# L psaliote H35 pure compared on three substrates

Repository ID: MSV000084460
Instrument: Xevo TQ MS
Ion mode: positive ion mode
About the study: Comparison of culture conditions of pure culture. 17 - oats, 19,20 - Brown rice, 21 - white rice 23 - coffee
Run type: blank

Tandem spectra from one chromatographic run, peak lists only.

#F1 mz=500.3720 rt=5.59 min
BEGIN PEAKS
1) 147.0620|355
2) 160.0723|451
3) 188.9821|398
4) 191.0855|261
5) 236.1491|255
6) 281.0515|1000
7) 309.2819|281
8) 326.9672|249
9) 331.1695|204
10) 349.9562|210
11) 361.1380|202
12) 362.1581|204
13) 376.7148|212
14) 378.7018|216
15) 378.7204|565
16) 379.1598|284
17) 387.1986|331
18) 398.8857|244
19) 411.7074|223
20) 412.9420|241
21) 419.3058|228
22) 420.2924|202
23) 428.4574|218
24) 445.0601|271
25) 450.1324|228
26) 467.2572|294
27) 482.3943|721
28) 484.3208|207
END PEAKS

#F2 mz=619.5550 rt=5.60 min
BEGIN PEAKS
1) 83.0835|485
2) 145.0675|403
3) 215.1907|582
4) 258.0014|429
5) 264.2744|642
6) 277.1608|772
7) 278.1591|399
8) 284.0533|470
9) 341.3021|448
10) 460.4807|429
11) 480.8146|489
12) 483.0964|399
13) 488.3171|623
14) 496.0893|698
15) 505.1796|597
16) 508.2491|574
17) 527.4789|813
18) 544.1074|452
19) 545.4910|899
20) 546.5099|471
21) 573.2537|455
22) 575.2478|478
23) 576.3109|478
24) 580.9799|388
25) 581.0420|418
26) 601.5122|1000
27) 606.8084|384
28) 617.9800|459
END PEAKS

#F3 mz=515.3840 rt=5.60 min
BEGIN PEAKS
1) 161.0494|202
2) 175.0948|216
3) 191.0803|266
4) 281.0497|432
5) 291.1523|316
6) 297.0005|209
7) 298.9858|268
8) 329.1726|254
9) 347.7143|209
10) 352.1290|259
11) 407.2947|268
12) 414.8140|304
13) 415.8209|567
14) 419.9615|226
15) 427.7274|410
16) 428.2127|197
17) 430.4119|278
18) 433.7130|209
19) 436.7122|245
20) 471.4020|247
21) 479.3368|235
22) 483.3723|611
23) 483.3912|1000
24) 484.3870|320
25) 497.3813|214
26) 500.9332|206
27) 501.0213|469
28) 502.0215|226
END PEAKS

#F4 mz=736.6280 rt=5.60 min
BEGIN PEAKS
1) 122.0710|249
2) 184.0782|653
3) 236.1483|264
4) 316.2105|1000
5) 377.3211|883
6) 393.3239|230
7) 410.0949|373
8) 456.3730|242
9) 467.9909|254
10) 474.3616|349
11) 474.3795|416
12) 477.3633|408
13) 485.9250|299
14) 490.7968|240
15) 498.3741|287
16) 503.9241|301
17) 553.9891|244
18) 559.6793|254
19) 597.4958|356
20) 623.1286|333
21) 637.3439|309
22) 678.0075|363
23) 691.0579|390
24) 693.5011|403
25) 694.5006|719
26) 718.4979|321
27) 721.4974|319
28) 725.3784|346
END PEAKS

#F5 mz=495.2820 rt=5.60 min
BEGIN PEAKS
1) 107.0717|498
2) 134.9791|777
3) 135.0772|597
4) 147.0448|493
5) 236.1470|919
6) 254.1244|515
7) 280.7927|520
8) 291.1282|432
9) 301.0203|629
10) 315.0904|602
11) 328.0205|547
12) 328.7956|639
13) 371.0995|723
14) 371.7631|958
15) 408.4331|597
16) 412.1293|573
17) 412.2794|609
18) 412.9412|602
19) 413.2719|471
20) 416.8534|536
21) 433.4562|465
22) 452.6797|493
23) 476.9884|693
24) 477.0106|1000
25) 478.2936|602
26) 479.4803|638
27) 479.5053|438
28) 480.3680|580
END PEAKS

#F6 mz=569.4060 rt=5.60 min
BEGIN PEAKS
1) 117.0717|194
2) 129.0648|155
3) 131.0824|152
4) 145.0681|291
5) 163.0671|170
6) 188.0760|267
7) 201.0960|158
8) 226.0937|156
9) 239.1483|190
10) 249.1648|342
11) 267.1434|409
12) 267.1785|482
13) 277.1577|480
14) 278.1620|242
15) 295.1721|1000
16) 313.1718|139
17) 313.1830|244
18) 362.4084|136
19) 408.1169|147
20) 412.2971|154
21) 450.1740|174
22) 462.9526|306
23) 506.7572|155
24) 511.4587|176
25) 524.4093|164
26) 551.4134|154
27) 552.4189|179
28) 554.5142|305
END PEAKS

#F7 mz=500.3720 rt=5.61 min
BEGIN PEAKS
1) 105.0747|416
2) 147.0641|426
3) 149.0473|588
4) 248.8726|323
5) 249.1530|310
6) 272.2990|317
7) 281.0452|1000
8) 281.0591|916
9) 282.0537|330
10) 308.9786|317
11) 339.2928|307
12) 343.8535|390
13) 349.9614|373
14) 358.7627|350
15) 371.7963|300
16) 376.7210|317
17) 377.7305|373
18) 379.1590|406
19) 380.7080|452
20) 388.4507|386
21) 403.2634|422
22) 415.0399|934
23) 417.9490|376
24) 421.1385|489
25) 440.0650|363
26) 456.4757|337
27) 458.0228|334
28) 462.9402|300
END PEAKS

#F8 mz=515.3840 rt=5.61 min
BEGIN PEAKS
1) 155.9826|204
2) 242.1674|166
3) 263.0524|174
4) 281.0446|206
5) 325.0299|183
6) 330.7278|227
7) 338.0891|170
8) 359.0094|210
9) 371.8063|197
10) 373.1059|184
11) 381.9267|180
12) 385.1881|206
13) 389.1807|166
14) 393.1224|174
15) 407.4766|219
16) 408.8772|293
17) 414.8124|261
18) 435.1499|185
19) 435.3050|225
20) 441.3734|216
21) 443.9906|271
22) 452.1705|219
23) 475.1179|196
24) 477.9490|212
25) 483.3717|452
26) 483.3882|1000
27) 484.3885|331
28) 497.3517|234
END PEAKS

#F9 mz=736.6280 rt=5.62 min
BEGIN PEAKS
1) 161.1002|224
2) 183.1181|238
3) 184.0747|1000
4) 250.0557|357
5) 342.0781|293
6) 377.3268|788
7) 378.3158|394
8) 441.3215|234
9) 455.2442|519
10) 456.0114|211
11) 475.3850|508
12) 523.7144|213
13) 551.3214|220
14) 566.2800|394
15) 597.4989|402
16) 612.1171|334
17) 628.1160|428
18) 632.2415|254
19) 640.0328|224
20) 646.0425|319
21) 661.4699|410
22) 675.0328|213
23) 693.4139|261
24) 694.4978|707
25) 694.5392|296
26) 694.9719|353
27) 697.2631|270
28) 714.5323|215
END PEAKS

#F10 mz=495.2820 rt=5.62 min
BEGIN PEAKS
1) 133.0859|427
2) 246.0798|438
3) 300.1345|456
4) 307.2240|364
5) 322.7942|702
6) 328.7932|382
7) 335.9404|323
8) 342.3394|327
9) 352.7620|345
10) 374.7935|775
11) 384.4633|364
12) 387.4449|464
13) 396.3373|323
14) 412.2791|999
15) 413.1273|413
16) 413.2754|649
17) 415.2701|557
18) 421.1747|575
19) 425.4557|774
20) 428.9981|405
21) 430.1464|364
22) 433.0913|346
23) 439.8260|382
24) 439.9533|393
25) 476.9999|556
26) 479.4947|479
27) 480.3466|336
28) 480.3754|1000
END PEAKS

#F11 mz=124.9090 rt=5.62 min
BEGIN PEAKS
1) 87.0701|1000
2) 87.0958|384
3) 87.1221|233
4) 107.9743|329
END PEAKS

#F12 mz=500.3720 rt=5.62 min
BEGIN PEAKS
1) 147.0658|144
2) 160.0780|264
3) 221.0812|313
4) 236.1469|262
5) 281.0498|1000
6) 291.0617|113
7) 326.9642|267
8) 337.2560|118
9) 341.0217|218
10) 352.7592|175
11) 362.1138|110
12) 362.7202|129
13) 375.1506|162
14) 376.7088|119
15) 376.7908|132
16) 377.7098|318
17) 378.7126|139
18) 379.1611|176
19) 380.1250|125
20) 403.9388|116
21) 415.0295|230
22) 416.0377|108
23) 419.4390|107
24) 459.2807|105
25) 479.7415|104
26) 482.3793|237
27) 482.4002|336
28) 483.3758|121
END PEAKS

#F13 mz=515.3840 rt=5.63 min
BEGIN PEAKS
1) 160.0841|152
2) 193.0188|78
3) 221.0818|106
4) 305.0370|93
5) 338.2663|86
6) 339.2997|187
7) 341.0966|82
8) 368.0268|79
9) 371.7819|86
10) 375.7585|113
11) 391.7112|147
12) 415.0286|108
13) 415.8070|89
14) 417.6560|92
15) 417.7761|121
16) 420.4465|81
17) 432.2668|82
18) 435.1325|93
19) 436.1675|111
20) 441.1043|100
21) 442.3946|105
22) 446.7535|157
23) 463.9525|89
24) 475.1203|401
25) 476.1836|83
26) 477.1527|121
27) 483.3766|1000
28) 487.1538|114
END PEAKS

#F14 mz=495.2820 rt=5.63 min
BEGIN PEAKS
1) 104.1099|490
2) 160.0766|594
3) 177.1096|811
4) 195.8917|378
5) 205.0559|403
6) 279.2363|624
7) 280.9348|594
8) 283.1638|440
9) 300.0994|806
10) 328.7859|506
11) 328.8036|377
12) 331.0201|416
13) 341.9637|453
14) 368.3624|440
15) 374.1235|557
16) 395.3216|540
17) 408.4262|1000
18) 412.0839|403
19) 416.2482|377
20) 424.2090|386
21) 435.2156|385
22) 435.3216|391
23) 444.4370|424
24) 457.2777|536
25) 479.0038|482
26) 479.4880|453
27) 480.3679|985
28) 481.3510|669
END PEAKS

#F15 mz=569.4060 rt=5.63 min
BEGIN PEAKS
1) 81.0725|286
2) 117.0673|223
3) 140.0304|223
4) 147.1215|239
5) 181.0958|241
6) 188.0770|679
7) 221.0973|231
8) 239.1461|405
9) 249.1602|465
10) 267.1409|258
11) 267.1832|720
12) 277.1554|879
13) 295.1712|1000
14) 313.1849|426
15) 315.2354|220
16) 339.0117|204
17) 349.7402|200
18) 443.2363|227
19) 452.7432|320
20) 506.3060|234
21) 532.0002|305
22) 545.1255|233
23) 551.0288|294
24) 551.2897|204
25) 551.4149|768
26) 552.4257|449
27) 554.4986|288
28) 556.3329|251
END PEAKS

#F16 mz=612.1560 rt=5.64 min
BEGIN PEAKS
1) 207.0322|171
2) 208.0353|53
3) 223.0649|177
4) 266.9976|125
5) 281.0510|1000
6) 282.0533|243
7) 283.0470|136
8) 355.0714|728
9) 356.0708|249
10) 357.0685|143
END PEAKS

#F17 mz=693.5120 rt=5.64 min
BEGIN PEAKS
1) 177.0328|8
2) 349.9585|8
3) 352.9820|35
4) 423.9988|8
5) 426.9991|59
6) 428.9827|12
7) 442.0332|10
8) 443.9983|13
9) 634.0192|12
10) 635.0149|16
11) 637.0249|8
12) 648.0485|20
13) 649.0478|35
14) 650.0511|25
15) 651.0063|12
16) 651.0567|19
17) 652.0350|26
18) 653.0392|12
19) 666.0562|9
20) 678.0345|10
21) 679.0060|14
22) 679.0411|34
23) 680.0100|10
24) 680.0497|8
25) 681.0209|9
26) 681.0450|9
27) 682.0145|8
28) 693.5065|1000
END PEAKS

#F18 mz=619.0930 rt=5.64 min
BEGIN PEAKS
1) 67.0543|385
2) 123.1180|370
3) 135.1244|432
4) 137.1290|552
5) 145.0631|703
6) 276.2350|306
7) 276.2677|352
8) 278.1645|312
9) 283.0443|370
10) 309.1841|554
11) 312.8699|309
12) 339.2908|609
13) 359.0651|553
14) 429.2207|373
15) 502.0821|476
16) 510.1862|340
17) 527.4834|986
18) 528.4910|388
19) 536.6804|315
20) 539.1701|361
21) 545.4872|354
22) 580.2754|324
23) 581.4128|394
24) 600.4993|407
25) 602.5331|406
26) 603.4702|410
27) 617.1241|673
28) 617.5056|1000
END PEAKS

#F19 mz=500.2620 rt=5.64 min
BEGIN PEAKS
1) 157.0181|146
2) 158.9915|178
3) 160.0746|743
4) 175.0889|197
5) 228.0415|151
6) 236.1459|651
7) 240.1211|152
8) 281.0529|1000
9) 282.0506|149
10) 322.9797|170
11) 326.9557|329
12) 330.7874|166
13) 330.7993|425
14) 332.1978|204
15) 332.7276|141
16) 362.1041|146
17) 368.1120|233
18) 369.3081|189
19) 376.7125|258
20) 378.7217|173
21) 419.2756|194
22) 429.6596|194
23) 439.1241|170
24) 462.2100|156
25) 469.3257|156
26) 482.3823|970
27) 483.4094|169
28) 486.1096|189
END PEAKS

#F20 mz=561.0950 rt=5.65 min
BEGIN PEAKS
1) 111.9476|363
2) 145.0642|490
3) 145.0733|366
4) 147.0643|928
5) 149.0502|443
6) 204.1793|376
7) 233.2277|576
8) 235.1213|563
9) 263.1428|549
10) 263.2597|368
11) 277.1496|436
12) 285.1030|686
13) 333.0108|643
14) 390.2901|833
15) 391.7282|386
16) 400.9971|558
17) 402.2653|401
18) 413.0957|409
19) 439.8068|489
20) 441.8000|676
21) 458.1041|393
22) 474.9977|614
23) 475.0181|388
24) 476.0157|383
25) 480.9388|1000
26) 491.0128|426
27) 511.2321|430
28) 544.5077|684
END PEAKS

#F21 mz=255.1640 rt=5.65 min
BEGIN PEAKS
1) 100.9715|104
2) 129.0707|136
3) 134.9749|111
4) 135.8708|110
5) 137.9655|95
6) 143.0850|161
7) 145.0946|97
8) 155.8594|153
9) 162.1036|150
10) 181.1061|136
11) 194.9536|111
12) 194.9678|742
13) 194.9821|717
14) 195.9600|229
15) 195.9754|158
16) 196.9524|94
17) 196.9643|90
18) 197.8677|202
19) 199.1513|90
20) 212.9690|1000
21) 212.9875|547
22) 213.1297|93
23) 213.9664|177
24) 214.2081|124
25) 215.8830|163
26) 216.0343|98
27) 230.9848|169
28) 238.8945|159
END PEAKS

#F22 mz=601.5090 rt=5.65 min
BEGIN PEAKS
1) 97.1036|39
2) 109.0996|104
3) 133.1032|49
4) 161.1378|43
5) 209.1114|40
6) 239.1785|48
7) 251.1263|51
8) 263.2385|69
9) 338.1838|55
10) 344.1721|45
11) 355.0621|66
12) 396.9796|39
13) 400.3576|50
14) 433.3694|52
15) 439.7090|47
16) 460.7489|47
17) 469.1943|45
18) 484.1830|58
19) 516.7939|67
20) 527.4786|56
21) 529.4814|45
22) 545.4874|68
23) 557.9761|51
24) 559.8510|43
25) 559.9891|57
26) 584.3073|43
27) 586.4217|39
28) 601.5175|1000
END PEAKS

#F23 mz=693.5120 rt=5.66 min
BEGIN PEAKS
1) 352.9787|52
2) 355.2315|12
3) 377.3255|12
4) 407.9686|14
5) 426.9946|16
6) 428.9885|16
7) 481.9329|13
8) 536.9936|9
9) 613.4180|16
10) 633.0231|11
11) 635.0057|14
12) 635.0386|12
13) 636.0089|13
14) 636.0479|11
15) 648.0414|18
16) 649.0325|15
17) 649.0601|18
18) 650.0568|12
19) 651.0425|43
20) 652.0437|15
21) 653.0447|17
22) 667.0641|10
23) 678.0253|13
24) 679.0341|42
25) 680.0347|29
26) 681.0292|32
27) 682.0439|9
28) 693.5052|1000
END PEAKS

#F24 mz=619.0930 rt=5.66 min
BEGIN PEAKS
1) 69.0733|241
2) 127.1073|304
3) 145.0705|229
4) 250.2222|185
5) 283.0413|203
6) 298.9342|173
7) 343.3073|165
8) 350.6750|300
9) 363.2520|226
10) 389.3200|181
11) 440.3253|173
12) 491.4172|231
13) 511.5150|168
14) 527.4815|200
15) 533.4045|200
16) 539.2144|173
17) 543.4828|185
18) 545.4982|211
19) 554.1865|226
20) 575.0126|205
21) 575.3692|216
22) 580.7139|317
23) 600.5067|188
24) 601.5267|889
25) 602.5236|340
26) 606.1974|307
27) 617.1254|341
28) 617.5200|1000
END PEAKS

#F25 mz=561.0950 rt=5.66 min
BEGIN PEAKS
1) 441.7988|1000
END PEAKS

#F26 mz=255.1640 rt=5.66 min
BEGIN PEAKS
1) 93.9732|79
2) 156.8700|126
3) 166.9815|78
4) 171.8532|84
5) 172.1733|80
6) 172.9669|87
7) 176.9712|110
8) 179.0823|90
9) 192.9799|240
10) 194.9427|125
11) 194.9608|837
12) 194.9767|1000
13) 195.9592|133
14) 195.9798|223
15) 196.9631|205
16) 197.8732|93
17) 199.0032|93
18) 200.9502|89
19) 210.9917|103
20) 212.9702|817
21) 212.9883|531
22) 213.8934|75
23) 213.9881|543
24) 214.9697|148
25) 214.9991|117
26) 215.8864|77
27) 230.9901|92
28) 238.9021|80
END PEAKS

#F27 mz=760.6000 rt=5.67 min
BEGIN PEAKS
1) 124.9995|43
2) 184.0734|1000
3) 185.0749|88
4) 355.0673|53
5) 384.1243|46
END PEAKS

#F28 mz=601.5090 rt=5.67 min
BEGIN PEAKS
1) 69.0708|434
2) 95.0862|442
3) 109.0985|1000
4) 121.1045|668
5) 123.1152|606
6) 124.1193|455
7) 133.0882|610
8) 159.1189|513
9) 227.0540|425
10) 250.7985|447
11) 263.2374|699
12) 270.1614|416
13) 318.8940|540
14) 339.2958|423
15) 345.2491|482
16) 350.2621|606
17) 377.3226|491
18) 395.3474|407
19) 431.1889|460
20) 432.0846|509
21) 474.8864|442
22) 518.3164|407
23) 545.4966|516
24) 553.8868|513
25) 556.9974|699
26) 560.4143|434
27) 563.9861|637
28) 587.1649|496
END PEAKS

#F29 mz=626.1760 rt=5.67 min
BEGIN PEAKS
1) 163.0586|44
2) 221.0830|99
3) 222.0892|54
4) 237.0807|414
5) 238.0860|70
6) 267.0053|54
7) 281.0480|170
8) 282.0557|58
9) 355.0699|1000
10) 356.0712|477
11) 357.0660|232
12) 371.0649|49
13) 400.9780|49
14) 415.0379|56
15) 470.4331|41
16) 546.2191|45
17) 556.9916|50
18) 573.0177|63
19) 587.2756|73
END PEAKS

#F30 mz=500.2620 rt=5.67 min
BEGIN PEAKS
1) 147.0643|228
2) 160.0711|96
3) 160.0800|168
4) 185.0091|161
5) 221.0821|118
6) 227.1495|100
7) 236.1458|126
8) 237.1568|149
9) 281.0504|1000
10) 282.0515|194
11) 288.0652|93
12) 296.0791|113
13) 320.1233|124
14) 332.7846|101
15) 332.8225|139
16) 340.1947|108
17) 345.7092|93
18) 374.2154|103
19) 376.7061|211
20) 378.7152|98
21) 403.2639|147
22) 415.0255|165
23) 431.9800|96
24) 437.0990|120
25) 445.7923|153
26) 448.8419|101
27) 449.6644|132
28) 460.1767|177
END PEAKS

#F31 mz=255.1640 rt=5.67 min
BEGIN PEAKS
1) 107.9740|102
2) 117.0474|90
3) 124.9906|77
4) 137.9653|461
5) 155.8689|80
6) 156.8693|74
7) 168.0892|81
8) 174.1449|103
9) 187.1424|84
10) 194.9556|251
11) 194.9758|1000
12) 195.8699|108
13) 195.8819|76
14) 195.9599|88
15) 195.9742|92
16) 196.1086|110
17) 196.8864|120
18) 196.9638|238
19) 196.9769|117
20) 197.8702|117
21) 209.0081|164
22) 212.9720|602
23) 212.9887|338
24) 213.9939|74
25) 214.9946|88
26) 215.8899|114
27) 236.9043|83
28) 238.9019|140
END PEAKS

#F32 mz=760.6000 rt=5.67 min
BEGIN PEAKS
1) 86.0970|110
2) 125.0001|48
3) 184.0739|1000
4) 185.0751|53
5) 593.6576|44
6) 758.6133|68
7) 760.5916|254
END PEAKS

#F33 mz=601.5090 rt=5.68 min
BEGIN PEAKS
1) 81.0719|759
2) 89.0643|450
3) 119.0868|600
4) 133.0832|680
5) 145.1024|854
6) 163.1515|1000
7) 251.1848|418
8) 263.2148|423
9) 263.2341|741
10) 275.3150|591
11) 283.1773|491
12) 298.1862|498
13) 317.0435|514
14) 319.1747|946
15) 358.0661|654
16) 358.8841|677
17) 415.2657|638
18) 422.0706|468
19) 459.6618|423
20) 472.1374|609
21) 473.0572|673
22) 485.3871|473
23) 496.3030|445
24) 502.2824|704
25) 504.4517|582
26) 505.9119|427
27) 527.4767|436
28) 546.5044|500
END PEAKS

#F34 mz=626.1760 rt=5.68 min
BEGIN PEAKS
1) 163.0614|78
2) 221.0829|163
3) 237.0804|294
4) 238.0800|62
5) 267.0007|80
6) 281.0504|167
7) 355.0708|1000
8) 356.0719|372
9) 357.0687|181
10) 371.0687|43
11) 372.0680|52
12) 400.9868|65
END PEAKS

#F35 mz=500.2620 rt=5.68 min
BEGIN PEAKS
1) 147.0672|286
2) 149.0524|173
3) 160.0762|676
4) 170.9908|214
5) 174.9905|136
6) 244.8787|251
7) 245.2208|147
8) 281.0489|1000
9) 282.0493|227
10) 320.1430|248
11) 326.9620|188
12) 326.9783|193
13) 368.0998|273
14) 378.7129|370
15) 415.0404|539
16) 417.0378|154
17) 419.9489|219
18) 425.4394|151
19) 442.1302|236
20) 442.3452|154
21) 459.2402|157
22) 460.1250|131
23) 460.9552|174
24) 464.1661|126
25) 465.1727|270
26) 482.3789|130
27) 483.3508|211
28) 483.4182|136
END PEAKS

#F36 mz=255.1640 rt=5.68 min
BEGIN PEAKS
1) 84.9406|146
2) 137.9652|218
3) 138.8850|122
4) 155.9754|150
5) 156.0853|129
6) 164.0750|127
7) 171.1189|131
8) 174.9003|215
9) 176.9237|337
10) 189.8689|148
11) 193.8725|151
12) 194.9551|303
13) 194.9783|1000
14) 196.8913|132
15) 197.1398|168
16) 197.8695|275
17) 199.0994|170
18) 212.9043|122
19) 212.9688|917
20) 212.9843|380
21) 212.9930|159
22) 213.9692|172
23) 214.0124|222
24) 214.9651|148
25) 219.9144|153
26) 221.0622|139
27) 237.9050|161
28) 243.9374|172
END PEAKS

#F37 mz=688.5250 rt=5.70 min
BEGIN PEAKS
1) 87.0455|117
2) 89.0600|490
3) 117.0910|87
4) 133.0823|418
5) 133.0899|370
6) 177.1121|289
7) 291.2059|78
8) 345.0031|84
9) 351.2460|254
10) 377.3181|80
11) 415.2478|108
12) 421.9985|164
13) 423.0066|79
14) 461.0991|79
15) 503.3072|1000
16) 504.3128|258
17) 565.2103|89
18) 644.0543|315
19) 645.0363|121
20) 645.0682|121
21) 646.0359|144
22) 646.0646|221
23) 647.0334|107
24) 648.0439|102
25) 650.2850|78
26) 675.0417|238
27) 676.0429|229
28) 677.0460|91
END PEAKS

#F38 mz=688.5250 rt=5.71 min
BEGIN PEAKS
1) 89.0610|631
2) 133.0877|905
3) 177.1134|347
4) 283.0370|224
5) 296.1722|190
6) 328.1498|237
7) 351.2366|194
8) 351.2496|309
9) 412.0193|194
10) 421.9929|190
11) 422.9935|206
12) 434.0510|307
13) 452.9809|156
14) 467.2529|293
15) 503.3092|983
16) 629.0397|176
17) 631.0157|158
18) 644.0494|692
19) 644.0745|306
20) 645.0519|532
21) 646.0513|498
22) 647.0480|227
23) 648.0421|155
24) 649.0386|158
25) 672.4918|191
26) 675.0352|567
27) 676.0393|536
28) 688.5298|1000
END PEAKS

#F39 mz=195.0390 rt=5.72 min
BEGIN PEAKS
1) 72.9362|69
2) 74.9371|85
3) 110.0742|52
4) 112.9675|63
5) 112.9878|67
6) 113.9639|199
7) 115.9633|376
8) 138.0671|1000
9) 139.0710|109
10) 153.0135|112
11) 153.0739|43
12) 155.0869|52
13) 167.0865|42
14) 169.1008|54
15) 182.1096|65
END PEAKS

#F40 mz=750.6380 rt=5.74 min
BEGIN PEAKS
1) 226.0849|61
2) 236.1435|104
3) 470.3858|182
4) 480.3603|121
5) 480.3826|133
6) 481.3784|69
7) 488.3946|1000
8) 489.3980|251
9) 490.4016|68
10) 498.3783|328
11) 499.3932|55
12) 532.5469|61
END PEAKS

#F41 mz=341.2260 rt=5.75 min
BEGIN PEAKS
1) 172.8628|42
2) 215.8653|154
3) 230.8695|55
4) 243.9494|51
5) 256.9466|43
6) 258.8621|117
7) 261.8683|76
8) 281.0489|111
9) 282.0095|41
10) 282.0509|54
11) 290.0218|185
12) 291.0221|88
13) 299.2556|113
14) 300.2559|47
15) 301.0748|1000
16) 302.0776|124
17) 315.0176|234
18) 316.0131|42
END PEAKS

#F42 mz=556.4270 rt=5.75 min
BEGIN PEAKS
1) 89.0602|88
2) 123.1160|40
3) 133.0854|257
4) 177.1092|80
5) 187.1398|71
6) 265.2219|58
7) 279.2314|69
8) 309.1100|41
9) 371.2231|172
10) 389.7160|58
11) 389.7365|80
12) 391.1322|42
13) 414.6896|46
14) 432.7051|44
15) 432.7237|78
16) 445.3407|59
17) 457.9210|67
18) 458.3476|45
19) 502.1028|66
20) 512.2924|76
21) 515.4063|1000
22) 516.2606|44
23) 516.2896|234
24) 516.4114|562
25) 517.2931|55
26) 537.4180|71
27) 539.4449|70
28) 539.5127|62
END PEAKS

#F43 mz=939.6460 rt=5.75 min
BEGIN PEAKS
1) 317.2525|353
2) 400.3539|900
3) 540.0710|308
4) 541.5592|264
5) 568.7204|298
6) 576.5055|421
7) 590.3194|380
8) 592.4991|281
9) 610.8978|271
10) 620.3087|277
11) 624.5189|267
12) 628.4234|288
13) 632.5026|459
14) 638.4017|260
15) 683.3636|1000
16) 699.6683|268
17) 711.3577|271
18) 777.5657|301
19) 790.2089|274
20) 791.3793|318
21) 811.4644|394
22) 817.3456|305
23) 849.3547|421
24) 854.2214|329
25) 854.4349|284
26) 857.1531|298
27) 922.7233|387
28) 937.6209|264
END PEAKS

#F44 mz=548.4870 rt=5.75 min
BEGIN PEAKS
1) 99.0799|49
2) 119.0852|70
3) 161.1328|41
4) 212.1072|62
5) 244.2809|64
6) 247.2466|47
7) 254.2442|54
8) 259.2408|198
9) 260.2425|59
10) 272.2602|208
11) 273.2754|72
12) 276.2713|1000
13) 277.2705|107
14) 294.2831|158
15) 331.1845|44
16) 368.3177|62
17) 419.2113|40
18) 460.9618|65
19) 473.4334|57
20) 507.1201|52
21) 507.2614|56
22) 507.9089|59
23) 511.3012|57
24) 530.4933|152
25) 531.4850|89
26) 531.5048|64
27) 532.4936|70
28) 533.7829|41
END PEAKS

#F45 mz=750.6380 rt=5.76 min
BEGIN PEAKS
1) 236.1519|120
2) 470.3840|208
3) 471.3883|59
4) 480.3717|210
5) 488.3977|1000
6) 489.3998|311
7) 498.3799|474
8) 498.4136|70
9) 499.3875|127
10) 500.3857|63
END PEAKS

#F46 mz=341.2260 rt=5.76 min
BEGIN PEAKS
1) 168.8675|60
2) 172.8635|40
3) 184.8628|66
4) 215.8677|145
5) 258.8618|126
6) 261.8683|53
7) 267.0062|68
8) 281.0534|102
9) 282.0007|58
10) 283.0490|65
11) 290.0219|164
12) 299.2542|129
13) 300.2558|40
14) 301.0755|1000
15) 302.0750|175
16) 315.0206|266
17) 316.0161|184
END PEAKS

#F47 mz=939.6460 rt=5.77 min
BEGIN PEAKS
1) 224.1716|223
2) 279.0901|163
3) 285.1229|158
4) 295.0273|160
5) 335.1776|146
6) 377.3216|333
7) 449.0842|144
8) 497.0093|139
9) 503.1635|167
10) 563.0867|280
11) 575.4844|155
12) 627.2175|273
13) 642.3312|144
14) 659.3327|153
15) 659.3668|680
16) 659.6486|143
17) 661.5490|155
18) 683.3569|1000
19) 684.3658|481
20) 685.4792|141
21) 687.3474|141
22) 689.9201|156
23) 764.0338|199
24) 804.4169|251
25) 894.5970|150
26) 909.1440|173
27) 923.5876|156
28) 937.7490|172
END PEAKS

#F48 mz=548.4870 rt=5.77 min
BEGIN PEAKS
1) 95.0850|42
2) 105.0697|41
3) 123.1181|42
4) 147.0792|41
5) 147.1180|67
6) 212.1070|51
7) 259.2423|273
8) 272.2493|81
9) 272.2658|167
10) 276.2685|1000
11) 277.2639|137
12) 277.2817|138
13) 294.2799|111
14) 295.0413|43
15) 295.2840|65
16) 369.3238|46
17) 430.1789|44
18) 442.1986|47
19) 530.4866|145
20) 530.5128|62
21) 531.4889|107
22) 534.9702|50
END PEAKS

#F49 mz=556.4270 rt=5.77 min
BEGIN PEAKS
1) 81.0708|75
2) 133.0880|226
3) 133.1005|87
4) 281.0557|70
5) 347.2910|77
6) 371.2231|273
7) 383.3258|67
8) 388.7176|103
9) 389.7258|126
10) 427.7344|141
11) 429.3620|82
12) 430.7282|66
13) 432.7162|153
14) 433.7728|93
15) 434.7104|102
16) 448.3450|66
17) 451.0871|66
18) 471.2960|68
19) 483.3842|124
20) 501.3592|71
21) 515.2863|95
22) 515.4073|1000
23) 516.2923|551
24) 516.4102|379
25) 517.2949|180
26) 517.4139|130
27) 521.4351|77
28) 540.4505|95
END PEAKS

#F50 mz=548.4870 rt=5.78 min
BEGIN PEAKS
1) 95.0832|65
2) 212.1100|86
3) 259.2418|251
4) 260.2439|48
5) 272.2537|134
6) 272.2669|48
7) 276.2701|1000
8) 277.2434|80
9) 277.2700|323
10) 294.2779|166
11) 366.2163|64
12) 368.3123|105
13) 396.2372|41
14) 403.0273|45
15) 448.4248|42
16) 466.1991|43
17) 506.2856|53
18) 530.4874|139
19) 530.5089|47
20) 531.4980|47
END PEAKS

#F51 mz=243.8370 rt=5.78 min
BEGIN PEAKS
1) 124.0861|75
2) 140.0382|82
3) 162.9830|86
4) 204.0299|88
5) 207.0339|1000
6) 225.0340|129
7) 225.0466|67
END PEAKS
